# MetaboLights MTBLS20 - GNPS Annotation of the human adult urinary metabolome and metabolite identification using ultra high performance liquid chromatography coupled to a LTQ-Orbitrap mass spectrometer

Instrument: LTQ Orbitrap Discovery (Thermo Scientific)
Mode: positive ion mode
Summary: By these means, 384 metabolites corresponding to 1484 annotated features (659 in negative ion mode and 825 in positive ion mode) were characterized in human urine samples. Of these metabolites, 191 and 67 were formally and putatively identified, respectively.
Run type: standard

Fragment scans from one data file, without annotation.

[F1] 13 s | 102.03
strong (>30%): 81.52 61.01
medium (5-30%): 90.53 102.05 70.01 102.09
weak (<5%): 102.03 80.46 102.07 102.07

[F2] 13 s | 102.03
strong (>30%): 81.52
medium (5-30%): 61.01 90.53 102.05
weak (<5%): 102.09 102.03 70.01 102.07

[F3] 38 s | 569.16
strong (>30%): 569.16 285.08
medium (5-30%): 321.83 189.11 153.04 417.12 201.35 169.42 80.46 193.46

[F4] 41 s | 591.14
strong (>30%): 591.14 307.06
medium (5-30%): 321.82
weak (<5%): 189.11 169.42 201.35 85.98 458.73 193.46 319.56

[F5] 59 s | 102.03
strong (>30%): 81.52 61.01
medium (5-30%): 102.09 90.53 102.05 70.01
weak (<5%): 102.03 102.07

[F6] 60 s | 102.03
strong (>30%): 81.52
medium (5-30%): 61.01 102.09 90.53 102.05
weak (<5%): 102.03 70.01

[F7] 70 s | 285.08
strong (>30%): 153.04 285.08
medium (5-30%): 189.11 169.42
weak (<5%): 82.70 195.54 189.05 114.55 190.60 201.33

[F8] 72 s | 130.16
strong (>30%): 130.16 130.13
medium (5-30%): 130.09 130.10
weak (<5%): 109.98 129.98 130.01 109.48 88.95 130.05

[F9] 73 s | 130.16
strong (>30%): 130.16 130.13
medium (5-30%): 130.09 130.10
weak (<5%): 129.98 109.98 80.46 130.01 130.05 109.48

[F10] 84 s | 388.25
strong (>30%): 388.25 371.23
medium (5-30%): 321.83 189.11
weak (<5%): 80.46 169.42 193.46 193.54 319.60 189.06

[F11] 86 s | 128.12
strong (>30%): 128.12
medium (5-30%): 128.08 128.07 80.46
weak (<5%): 111.09 128.05 128.14 84.05 104.20 83.39

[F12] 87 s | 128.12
strong (>30%): 128.12
medium (5-30%): 128.08 128.07
weak (<5%): 80.46 111.09 73.27 128.04 121.84 114.55 60.54

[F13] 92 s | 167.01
strong (>30%): 125.99 167.01
medium (5-30%): 167.13 167.09
weak (<5%): 84.96

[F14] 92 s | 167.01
strong (>30%): 125.99 167.01
medium (5-30%): 167.13 167.09
weak (<5%): 84.96

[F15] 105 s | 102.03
strong (>30%): 81.52 61.01
medium (5-30%): 90.53 70.01 102.09
weak (<5%): 102.05 102.03

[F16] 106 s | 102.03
strong (>30%): 81.52
medium (5-30%): 61.01 90.53
weak (<5%): 102.03 70.01 102.09

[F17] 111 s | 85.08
strong (>30%): 85.08
medium (5-30%): 85.04 84.96
weak (<5%): 80.46 70.48 54.19 81.68 58.24 67.74 64.39

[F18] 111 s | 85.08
strong (>30%): 85.08
medium (5-30%): 85.04 84.96 80.46
weak (<5%): 79.48 55.49 54.32 67.35 64.29 65.96

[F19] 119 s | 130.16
strong (>30%): 130.16
weak (<5%): 130.01 80.46 120.03 64.03 109.98 93.96

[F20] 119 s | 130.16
strong (>30%): 130.16
weak (<5%): 130.01 109.98 68.90 91.92 113.13 54.07 54.99 88.01
